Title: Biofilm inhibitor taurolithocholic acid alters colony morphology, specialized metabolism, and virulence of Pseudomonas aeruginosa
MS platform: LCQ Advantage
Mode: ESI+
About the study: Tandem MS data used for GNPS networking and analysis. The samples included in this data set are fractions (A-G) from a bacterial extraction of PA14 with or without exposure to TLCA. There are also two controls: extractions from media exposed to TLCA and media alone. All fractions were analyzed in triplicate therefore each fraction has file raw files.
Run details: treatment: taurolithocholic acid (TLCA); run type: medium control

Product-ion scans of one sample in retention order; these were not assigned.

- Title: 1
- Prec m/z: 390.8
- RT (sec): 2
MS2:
148.9 : 100
278.7 : 73
166.7 : 57
260.4 : 22
278.0 : 5
112.7 : 2

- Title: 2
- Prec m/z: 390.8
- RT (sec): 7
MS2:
148.9 : 100
278.7 : 87
166.7 : 64
260.3 : 25
112.5 : 3
277.8 : 2
149.9 : 2

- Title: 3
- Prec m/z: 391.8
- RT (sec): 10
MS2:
278.6 : 100
148.9 : 79
260.3 : 50
166.7 : 30
112.5 : 9
278.0 : 3

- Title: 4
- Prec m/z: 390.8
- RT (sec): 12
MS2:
148.9 : 100
278.6 : 74
166.7 : 44
260.3 : 22
112.0 : 3
112.6 : 3
259.5 : 2

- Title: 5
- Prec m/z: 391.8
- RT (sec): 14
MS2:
278.6 : 100
148.9 : 74
166.7 : 34
260.5 : 33
259.5 : 9
112.6 : 4
279.6 : 2

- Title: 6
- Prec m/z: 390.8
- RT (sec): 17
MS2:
148.9 : 100
278.7 : 77
166.7 : 55
260.4 : 21
259.6 : 4
112.5 : 3

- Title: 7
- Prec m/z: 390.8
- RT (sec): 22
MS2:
148.9 : 100
278.7 : 81
166.7 : 56
260.4 : 22
112.4 : 4
259.3 : 3
277.8 : 2
258.4 : 2

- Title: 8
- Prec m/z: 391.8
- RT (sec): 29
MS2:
278.6 : 100
148.9 : 73
260.4 : 51
166.7 : 36
259.2 : 7
112.5 : 7
277.9 : 4
149.9 : 3

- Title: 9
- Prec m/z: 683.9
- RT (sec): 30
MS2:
428.7 : 100
358.4 : 25
354.8 : 17
683.7 : 5
284.7 : 4
356.2 : 3
340.8 : 2
224.7 : 2

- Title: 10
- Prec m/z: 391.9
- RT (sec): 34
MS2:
278.7 : 100
148.9 : 73
260.4 : 58
166.6 : 32
259.4 : 6
277.9 : 5
112.6 : 5

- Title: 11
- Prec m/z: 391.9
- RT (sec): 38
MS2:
278.6 : 100
148.9 : 81
260.4 : 43
166.7 : 27
112.4 : 4
259.5 : 4
279.7 : 3
258.8 : 2

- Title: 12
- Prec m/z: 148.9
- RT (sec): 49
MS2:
148.8 : 100
130.4 : 6
133.0 : 2
131.1 : 2
120.5 : 2
119.6 : 2
106.9 : 1

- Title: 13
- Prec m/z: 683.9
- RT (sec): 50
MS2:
428.7 : 100
358.3 : 26
354.8 : 11
238.5 : 3
444.7 : 3
683.8 : 2
284.5 : 2

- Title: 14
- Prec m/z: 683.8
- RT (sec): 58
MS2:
428.7 : 100
358.4 : 34
354.8 : 11
284.5 : 7
683.8 : 5
370.7 : 3
267.0 : 3

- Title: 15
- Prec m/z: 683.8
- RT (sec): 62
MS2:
428.7 : 100
358.4 : 42
354.8 : 16
284.7 : 4
683.8 : 3
444.6 : 3
298.6 : 3

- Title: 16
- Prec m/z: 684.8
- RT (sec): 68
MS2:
428.8 : 100
429.8 : 40
359.4 : 16
358.3 : 14
354.7 : 8
666.5 : 7
444.9 : 4
355.7 : 3
298.4 : 3
294.8 : 2
284.4 : 2
682.9 : 2
371.7 : 2

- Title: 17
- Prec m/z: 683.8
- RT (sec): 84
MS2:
428.8 : 100
358.4 : 29
354.8 : 14
284.6 : 4
444.8 : 2
268.8 : 2
683.8 : 2
224.5 : 2

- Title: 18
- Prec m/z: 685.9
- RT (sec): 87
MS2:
429.8 : 100
428.8 : 78
430.8 : 68
358.4 : 21
355.7 : 11
360.5 : 10
359.4 : 10
355.0 : 8
356.9 : 6
667.6 : 4
298.5 : 4
651.7 : 3
445.6 : 3
342.6 : 3

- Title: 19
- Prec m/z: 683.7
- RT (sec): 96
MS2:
428.7 : 100
358.4 : 45
354.7 : 15
284.6 : 8
444.7 : 3
298.7 : 2
224.7 : 2

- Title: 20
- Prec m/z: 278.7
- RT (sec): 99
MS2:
204.6 : 100
166.7 : 71
278.8 : 62
148.8 : 44
203.2 : 22
136.2 : 16
260.9 : 15
242.7 : 12
157.9 : 9
222.9 : 9
264.4 : 9
235.7 : 7
122.8 : 6
259.4 : 6

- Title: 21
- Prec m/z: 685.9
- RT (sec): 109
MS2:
429.8 : 100
428.8 : 76
430.8 : 68
358.5 : 21
359.5 : 19
355.8 : 15
354.8 : 11
356.7 : 9
360.4 : 7
284.7 : 6
685.8 : 6
445.8 : 5
667.4 : 5
428.0 : 4

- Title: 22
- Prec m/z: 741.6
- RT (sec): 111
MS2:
519.7 : 100
578.7 : 55
681.5 : 38
724.0 : 33
526.2 : 26
278.9 : 20
593.3 : 10

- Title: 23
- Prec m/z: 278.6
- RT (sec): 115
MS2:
204.6 : 100
278.9 : 87
166.7 : 65
148.8 : 60
260.7 : 50
250.7 : 29
219.8 : 23
222.0 : 21
220.7 : 18
259.8 : 17
124.3 : 16
215.6 : 13
242.7 : 13
136.7 : 11

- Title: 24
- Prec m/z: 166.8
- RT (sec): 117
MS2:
166.8 : 100
148.8 : 93
104.6 : 18
119.8 : 11
121.1 : 7
109.8 : 7
124.7 : 5
138.7 : 5
106.4 : 3
100.0 : 3
118.9 : 3
60.3 : 3

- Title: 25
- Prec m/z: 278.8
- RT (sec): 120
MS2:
278.8 : 100
166.7 : 95
204.6 : 93
148.8 : 62
115.8 : 34
218.9 : 29
220.7 : 27
166.0 : 22
187.4 : 19
261.0 : 17
222.5 : 17
201.6 : 15
242.6 : 12
277.2 : 12

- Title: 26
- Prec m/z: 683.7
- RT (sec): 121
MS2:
428.7 : 100
358.5 : 33
354.8 : 12
357.9 : 5
284.7 : 4
340.8 : 3
298.5 : 2
683.4 : 2
268.8 : 2
428.1 : 2
444.6 : 2

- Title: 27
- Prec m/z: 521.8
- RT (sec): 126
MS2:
370.4 : 100
248.8 : 40
477.8 : 12
325.6 : 9

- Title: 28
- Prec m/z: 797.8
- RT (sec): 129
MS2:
645.9 : 100
474.8 : 89
763.2 : 50
284.8 : 32
599.5 : 31
724.4 : 13
797.9 : 12

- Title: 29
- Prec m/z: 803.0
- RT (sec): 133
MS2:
803.2 : 100
758.2 : 82
601.2 : 78
784.4 : 61
786.0 : 25
521.9 : 22
770.3 : 21

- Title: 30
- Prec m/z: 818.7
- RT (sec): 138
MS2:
754.0 : 100
282.2 : 70
754.9 : 58
701.9 : 53
449.9 : 49
518.6 : 41
705.7 : 26
494.0 : 25
562.7 : 15

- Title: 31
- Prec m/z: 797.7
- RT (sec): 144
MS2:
797.4 : 100
554.2 : 18
332.9 : 11
779.3 : 10
692.1 : 8
780.3 : 5
424.3 : 5

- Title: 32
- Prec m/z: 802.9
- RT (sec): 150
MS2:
413.0 : 100
802.7 : 58
607.2 : 47
623.1 : 44
493.0 : 42
631.9 : 19
768.9 : 17
382.7 : 17
572.3 : 16
669.0 : 13
599.3 : 10
687.3 : 5

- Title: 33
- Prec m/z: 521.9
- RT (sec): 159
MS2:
409.6 : 100
390.7 : 84
521.8 : 42
298.4 : 23
297.3 : 20
433.9 : 16
380.2 : 14
395.6 : 13
505.7 : 11
391.6 : 11
300.7 : 10
365.4 : 8
301.3 : 8
485.2 : 7

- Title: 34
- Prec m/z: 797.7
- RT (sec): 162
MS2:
780.0 : 100
683.9 : 69
779.3 : 62
714.0 : 42
657.7 : 42
650.0 : 41
796.1 : 21

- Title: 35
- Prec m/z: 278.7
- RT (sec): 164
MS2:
204.5 : 100
166.6 : 87
148.9 : 85
278.9 : 66
242.5 : 20
260.8 : 20
249.7 : 19
276.8 : 18
220.8 : 18
259.8 : 13
235.5 : 11
218.9 : 9
236.6 : 8
85.5 : 8

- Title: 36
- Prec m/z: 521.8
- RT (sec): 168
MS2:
409.7 : 100
395.5 : 18
365.5 : 10
350.9 : 7
408.6 : 6
333.5 : 5
300.5 : 5
504.2 : 4
521.9 : 4
283.6 : 3
502.9 : 3
331.5 : 3
298.6 : 3
253.5 : 3

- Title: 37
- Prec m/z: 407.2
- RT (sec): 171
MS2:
407.0 : 100
278.3 : 50
336.8 : 39
276.6 : 34
260.3 : 34
383.9 : 30
362.8 : 30
163.0 : 30
178.4 : 29
246.8 : 28
164.8 : 26
388.8 : 23
274.7 : 22
307.8 : 18

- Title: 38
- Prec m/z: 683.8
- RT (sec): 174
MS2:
428.7 : 100
358.4 : 31
354.8 : 14
460.4 : 12
372.5 : 7
284.6 : 6
683.7 : 5
446.1 : 3
386.5 : 2
238.5 : 2
444.6 : 2

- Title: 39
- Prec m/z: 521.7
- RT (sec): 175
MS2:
409.6 : 100
395.6 : 20
297.5 : 13
350.9 : 9
365.6 : 6
504.6 : 4
394.8 : 3
351.6 : 3
381.2 : 3
221.8 : 3
333.5 : 3
319.1 : 2
521.8 : 2

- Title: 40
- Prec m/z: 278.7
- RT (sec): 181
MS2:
278.9 : 100
148.8 : 83
166.7 : 79
204.4 : 74
260.8 : 38
261.7 : 24
232.0 : 22
259.8 : 14
234.6 : 13
222.8 : 12
242.6 : 11
219.6 : 9
233.8 : 9
99.9 : 8

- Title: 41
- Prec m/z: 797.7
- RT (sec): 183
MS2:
589.7 : 100
656.3 : 94
537.1 : 32
617.3 : 32
457.8 : 25
764.1 : 24
738.2 : 15
551.0 : 11
761.0 : 10
797.9 : 10
670.2 : 2

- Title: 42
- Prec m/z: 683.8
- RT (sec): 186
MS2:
428.7 : 100
358.3 : 35
354.8 : 10
372.4 : 9
444.8 : 4
683.6 : 4
284.7 : 4
460.5 : 4
342.2 : 3
268.8 : 3
428.1 : 3

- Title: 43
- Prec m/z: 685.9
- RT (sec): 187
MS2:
429.8 : 100
428.8 : 89
430.8 : 80
358.5 : 29
359.5 : 22
354.8 : 13
360.3 : 12
445.8 : 9
355.8 : 9
373.5 : 8
667.7 : 8
460.4 : 7
372.5 : 7
356.8 : 6

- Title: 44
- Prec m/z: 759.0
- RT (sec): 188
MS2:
502.7 : 100
298.6 : 92
428.8 : 57
503.7 : 50
429.8 : 27
312.5 : 25
299.5 : 24
358.4 : 23
298.0 : 18
354.9 : 11
280.9 : 11
282.5 : 9
266.9 : 8
415.7 : 6

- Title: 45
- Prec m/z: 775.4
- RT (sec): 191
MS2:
596.4 : 100
429.8 : 69
685.8 : 65
505.9 : 56
370.8 : 53
513.6 : 51
652.9 : 45
756.7 : 43
633.7 : 38
694.6 : 26

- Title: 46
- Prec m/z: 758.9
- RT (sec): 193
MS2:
502.7 : 100
298.6 : 81
428.8 : 47
503.8 : 22
358.3 : 20
297.9 : 18
312.7 : 14
299.6 : 14
296.8 : 10
280.8 : 8
359.5 : 8
354.8 : 8
740.4 : 7
266.7 : 7

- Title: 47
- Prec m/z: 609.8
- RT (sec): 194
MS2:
354.8 : 100
386.3 : 18
609.7 : 13
284.5 : 10
298.6 : 8
370.6 : 8
372.4 : 6
592.5 : 6
266.9 : 5
488.7 : 4
238.5 : 4
576.1 : 3
268.8 : 3
576.7 : 2

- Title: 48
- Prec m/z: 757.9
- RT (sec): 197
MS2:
298.5 : 100
502.8 : 56
428.8 : 29
358.4 : 22
280.9 : 14
266.8 : 13
282.5 : 11
312.5 : 10
414.7 : 8
460.4 : 7
534.3 : 7
372.6 : 6
444.6 : 5
457.8 : 4

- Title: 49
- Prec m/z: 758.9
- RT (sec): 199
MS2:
298.5 : 100
502.7 : 94
428.8 : 41
503.7 : 21
299.6 : 19
358.5 : 17
280.9 : 11
312.6 : 11
354.8 : 9
429.8 : 8
282.5 : 7
740.3 : 7
297.8 : 6
415.0 : 6

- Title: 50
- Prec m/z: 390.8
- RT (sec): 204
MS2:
148.9 : 100
278.7 : 86
166.6 : 47
260.4 : 21
259.8 : 6
278.0 : 4
112.7 : 4
162.9 : 4

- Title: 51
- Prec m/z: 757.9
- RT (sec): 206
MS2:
298.4 : 100
502.7 : 60
358.4 : 31
428.7 : 23
312.5 : 14
297.0 : 13
282.3 : 13
266.8 : 11
280.8 : 7
757.6 : 7
284.6 : 6
414.7 : 6
252.5 : 4
372.5 : 4

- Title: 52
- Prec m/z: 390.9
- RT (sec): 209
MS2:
148.9 : 100
278.6 : 92
166.6 : 50
260.4 : 20
258.8 : 4
162.9 : 3
112.5 : 3
180.6 : 3
277.6 : 2

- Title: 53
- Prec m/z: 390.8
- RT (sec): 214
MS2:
148.9 : 100
278.6 : 89
166.6 : 51
260.3 : 30
162.8 : 4
112.5 : 4
165.9 : 3

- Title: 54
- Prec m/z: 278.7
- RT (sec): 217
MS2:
278.8 : 100
204.5 : 99
166.7 : 94
247.6 : 78
260.6 : 72
148.8 : 65
249.6 : 43
123.9 : 29
122.7 : 25
222.7 : 25
112.7 : 21
246.7 : 19
143.0 : 16
214.2 : 15

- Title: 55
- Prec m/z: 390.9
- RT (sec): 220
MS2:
148.9 : 100
278.7 : 91
166.7 : 54
260.4 : 30
112.6 : 7
180.6 : 4
278.0 : 4
163.0 : 4
166.1 : 3
259.4 : 3

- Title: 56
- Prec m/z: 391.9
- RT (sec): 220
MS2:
278.6 : 100
148.8 : 68
260.4 : 54
166.6 : 31
259.3 : 7
112.5 : 5
162.8 : 3
149.6 : 2
180.6 : 2

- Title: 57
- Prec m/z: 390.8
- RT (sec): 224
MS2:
148.9 : 100
278.7 : 72
166.6 : 40
260.3 : 22
112.4 : 6
277.9 : 5
162.8 : 4

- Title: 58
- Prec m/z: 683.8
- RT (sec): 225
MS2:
428.8 : 100
358.2 : 34
428.2 : 23
354.8 : 12
683.9 : 10
385.4 : 8
284.5 : 7
460.5 : 4
386.5 : 4
294.8 : 4
224.1 : 3
312.6 : 3
342.3 : 2
444.7 : 2

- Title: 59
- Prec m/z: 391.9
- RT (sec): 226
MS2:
278.6 : 100
148.9 : 85
260.4 : 69
166.7 : 28
112.6 : 5
166.0 : 4
259.3 : 4
258.1 : 3

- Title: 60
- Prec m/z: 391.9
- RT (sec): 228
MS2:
278.6 : 100
148.9 : 69
260.3 : 48
166.6 : 31
112.5 : 6
259.2 : 4

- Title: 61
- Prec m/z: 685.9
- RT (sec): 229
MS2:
429.8 : 100
428.8 : 76
430.8 : 50
358.5 : 20
359.5 : 13
354.8 : 12
360.4 : 12
685.9 : 9
356.0 : 8
238.5 : 7
461.3 : 6
684.0 : 6
445.7 : 6
372.6 : 5

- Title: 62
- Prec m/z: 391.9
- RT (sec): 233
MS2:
278.6 : 100
148.9 : 64
260.3 : 45
166.7 : 27
112.6 : 6
259.2 : 4
180.7 : 3
261.3 : 2

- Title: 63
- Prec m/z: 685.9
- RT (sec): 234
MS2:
429.8 : 100
428.8 : 67
430.8 : 46
359.5 : 19
355.8 : 14
358.4 : 14
354.7 : 13
360.4 : 10
372.4 : 6
460.6 : 5
356.7 : 5
445.6 : 5
685.9 : 4
667.5 : 3

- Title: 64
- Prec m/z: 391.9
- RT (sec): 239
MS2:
278.6 : 100
148.9 : 70
260.3 : 56
166.6 : 30
112.4 : 6
259.0 : 3
162.9 : 3
180.6 : 2
279.8 : 2

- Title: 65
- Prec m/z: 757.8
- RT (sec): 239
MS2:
298.5 : 100
502.6 : 33
358.4 : 30
428.7 : 17
297.8 : 13
354.7 : 9
312.4 : 8
282.5 : 8
284.6 : 6
386.3 : 6
414.8 : 5
342.6 : 4
446.0 : 4
266.6 : 4

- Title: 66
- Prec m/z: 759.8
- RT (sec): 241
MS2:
298.5 : 100
503.7 : 77
299.6 : 49
502.7 : 49
429.8 : 43
428.8 : 29
504.8 : 25
300.5 : 18
358.4 : 16
356.1 : 14
741.7 : 10
359.5 : 9
430.8 : 9
360.4 : 9

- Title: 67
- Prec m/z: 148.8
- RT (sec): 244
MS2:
148.8 : 100
130.7 : 9
116.5 : 5
120.7 : 4
115.6 : 3
104.6 : 3
134.8 : 2
84.0 : 2
119.6 : 2
84.8 : 2
106.7 : 1
60.5 : 1
72.7 : 1
129.9 : 1

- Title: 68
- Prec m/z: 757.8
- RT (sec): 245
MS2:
298.4 : 100
502.6 : 49
428.7 : 45
358.4 : 21
344.4 : 10
297.3 : 10
372.0 : 7
282.6 : 7
446.2 : 7
280.9 : 7
266.7 : 5
354.7 : 5
517.9 : 4
312.4 : 4

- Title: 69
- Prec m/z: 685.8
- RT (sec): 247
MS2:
429.8 : 100
428.8 : 67
430.8 : 61
358.5 : 28
359.5 : 21
360.5 : 13
355.8 : 13
460.4 : 8
354.8 : 6
445.7 : 5
684.1 : 5
357.9 : 5
668.4 : 4
298.8 : 4

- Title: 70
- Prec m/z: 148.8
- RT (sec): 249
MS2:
148.8 : 100
130.0 : 5
130.7 : 4
131.6 : 3
120.7 : 3
138.2 : 2
86.8 : 2
106.8 : 2
102.8 : 2
92.7 : 2
116.6 : 1
100.0 : 1
133.9 : 1
129.3 : 1

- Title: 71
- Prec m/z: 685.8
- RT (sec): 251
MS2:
429.8 : 100
428.8 : 73
430.8 : 43
358.5 : 19
360.5 : 14
359.6 : 11
354.8 : 10
355.8 : 7
298.6 : 5
684.0 : 5
294.7 : 4
284.5 : 4
373.3 : 4
285.4 : 3

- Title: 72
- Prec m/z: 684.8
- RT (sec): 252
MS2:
428.7 : 100
429.8 : 18
358.5 : 16
354.8 : 8
359.6 : 5
444.5 : 5
460.6 : 3
284.5 : 3
298.3 : 2
238.6 : 2
666.8 : 2

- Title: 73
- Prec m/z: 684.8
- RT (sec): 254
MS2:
428.8 : 100
429.8 : 30
358.4 : 18
354.8 : 13
359.5 : 6
444.6 : 4
683.0 : 4
460.0 : 3
298.7 : 3
445.8 : 3
666.5 : 3
684.9 : 2
370.6 : 2

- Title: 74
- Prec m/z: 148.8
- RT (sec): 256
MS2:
148.9 : 100
130.7 : 13
131.7 : 4
120.7 : 3
130.0 : 2
100.3 : 2
66.8 : 1
147.2 : 1
72.7 : 1
68.8 : 1

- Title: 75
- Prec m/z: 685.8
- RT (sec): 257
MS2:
429.8 : 100
428.8 : 63
430.8 : 25
358.5 : 19
359.5 : 14
354.8 : 10
355.9 : 6
460.8 : 6
356.8 : 5
360.6 : 4
445.0 : 4
386.2 : 4
372.0 : 3
447.4 : 3

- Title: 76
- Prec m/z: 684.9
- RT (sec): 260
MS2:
428.8 : 100
429.8 : 38
358.5 : 23
354.8 : 15
359.5 : 12
298.5 : 4
355.9 : 3
460.1 : 3
372.3 : 3
444.8 : 3
684.9 : 2
238.7 : 2
666.6 : 2
239.5 : 2

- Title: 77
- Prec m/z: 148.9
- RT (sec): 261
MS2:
148.9 : 100
116.6 : 8
129.7 : 5
72.7 : 4
107.8 : 4
132.8 : 3
134.4 : 3
131.7 : 2
121.0 : 2
93.1 : 1
106.8 : 1
58.7 : 1
115.8 : 1
146.9 : 1

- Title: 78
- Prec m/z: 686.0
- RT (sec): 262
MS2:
429.8 : 100
428.8 : 90
430.8 : 89
358.5 : 22
359.6 : 16
360.6 : 15
684.2 : 12
354.7 : 10
355.9 : 10
685.8 : 9
461.3 : 6
356.9 : 5
298.7 : 4
284.4 : 4

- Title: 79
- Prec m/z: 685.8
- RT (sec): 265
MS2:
429.8 : 100
428.7 : 77
358.5 : 22
430.7 : 20
359.4 : 14
355.8 : 9
667.6 : 7
354.8 : 6
284.9 : 5
444.7 : 4
371.9 : 4
357.5 : 3
447.1 : 3
445.7 : 3

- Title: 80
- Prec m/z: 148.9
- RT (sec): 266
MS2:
148.9 : 100
130.6 : 6
134.2 : 5
72.5 : 5
116.7 : 4
102.6 : 4
101.6 : 3
131.8 : 3
122.1 : 2
129.6 : 2
132.6 : 2
100.4 : 2
123.5 : 1
121.1 : 1

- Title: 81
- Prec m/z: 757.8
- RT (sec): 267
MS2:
298.4 : 100
502.7 : 59
428.6 : 32
358.4 : 21
297.5 : 13
282.6 : 12
354.7 : 11
414.6 : 8
266.8 : 8
445.0 : 6
312.4 : 6
344.4 : 5
221.0 : 3
353.0 : 3

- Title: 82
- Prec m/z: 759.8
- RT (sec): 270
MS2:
503.8 : 100
298.5 : 94
429.8 : 51
299.5 : 49
502.7 : 42
428.7 : 31
504.7 : 24
359.5 : 19
300.5 : 19
358.7 : 15
430.8 : 14
741.6 : 13
358.1 : 10
312.5 : 9

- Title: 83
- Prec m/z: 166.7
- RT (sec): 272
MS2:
166.8 : 100
148.8 : 34
119.8 : 16
138.8 : 15
120.8 : 11
165.0 : 8
152.4 : 8
110.4 : 5
148.1 : 3
106.6 : 3
122.8 : 3
94.8 : 3
83.7 : 3
145.1 : 1

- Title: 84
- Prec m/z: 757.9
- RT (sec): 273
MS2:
298.5 : 100
502.6 : 47
428.7 : 35
358.4 : 31
414.7 : 10
344.5 : 8
280.6 : 7
297.6 : 6
282.6 : 4
266.7 : 4
354.7 : 4
460.4 : 3
368.8 : 3
312.4 : 3

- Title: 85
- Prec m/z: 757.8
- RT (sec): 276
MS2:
298.4 : 100
502.7 : 55
428.7 : 30
358.5 : 30
266.8 : 10
354.9 : 9
282.6 : 9
296.7 : 8
414.7 : 8
325.0 : 7
297.4 : 4
280.9 : 3
284.3 : 3
312.5 : 3

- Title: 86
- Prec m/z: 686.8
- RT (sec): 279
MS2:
430.8 : 100
428.7 : 44
429.8 : 40
360.5 : 14
356.8 : 10
359.5 : 9
431.8 : 8
668.6 : 6
358.6 : 5
354.9 : 5
355.7 : 5
447.8 : 4
286.7 : 4
444.7 : 3

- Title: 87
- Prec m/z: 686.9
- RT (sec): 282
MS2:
430.8 : 100
429.8 : 46
428.9 : 37
431.8 : 21
360.5 : 14
685.2 : 13
354.7 : 11
668.6 : 9
356.8 : 8
358.3 : 8
446.3 : 5
361.4 : 4
355.8 : 4
359.6 : 3

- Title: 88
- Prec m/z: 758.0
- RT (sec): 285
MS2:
298.4 : 100
502.7 : 55
428.7 : 32
358.6 : 13
266.7 : 7
354.7 : 6
282.6 : 6
280.9 : 5
414.8 : 5
297.6 : 4
312.4 : 3
341.8 : 2
357.9 : 2
372.6 : 2

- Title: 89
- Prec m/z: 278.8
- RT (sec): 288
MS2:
204.5 : 100
148.7 : 48
166.5 : 42
278.9 : 25
260.7 : 14
261.8 : 13
142.5 : 9
249.6 : 7
252.4 : 7
218.5 : 6
243.1 : 6
173.0 : 5
270.0 : 5
112.1 : 5

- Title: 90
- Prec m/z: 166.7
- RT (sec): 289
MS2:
166.9 : 100
148.7 : 52
119.8 : 30
138.8 : 15
120.8 : 14
104.8 : 7
149.7 : 6
83.9 : 6
132.2 : 4
164.9 : 4
94.6 : 4
148.0 : 4
124.7 : 4
124.0 : 2

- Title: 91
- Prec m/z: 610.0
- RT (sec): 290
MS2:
354.8 : 100
284.6 : 17
609.7 : 17
298.6 : 13
386.3 : 11
370.7 : 9
238.6 : 7
372.3 : 6
576.7 : 5
592.5 : 3
371.5 : 2
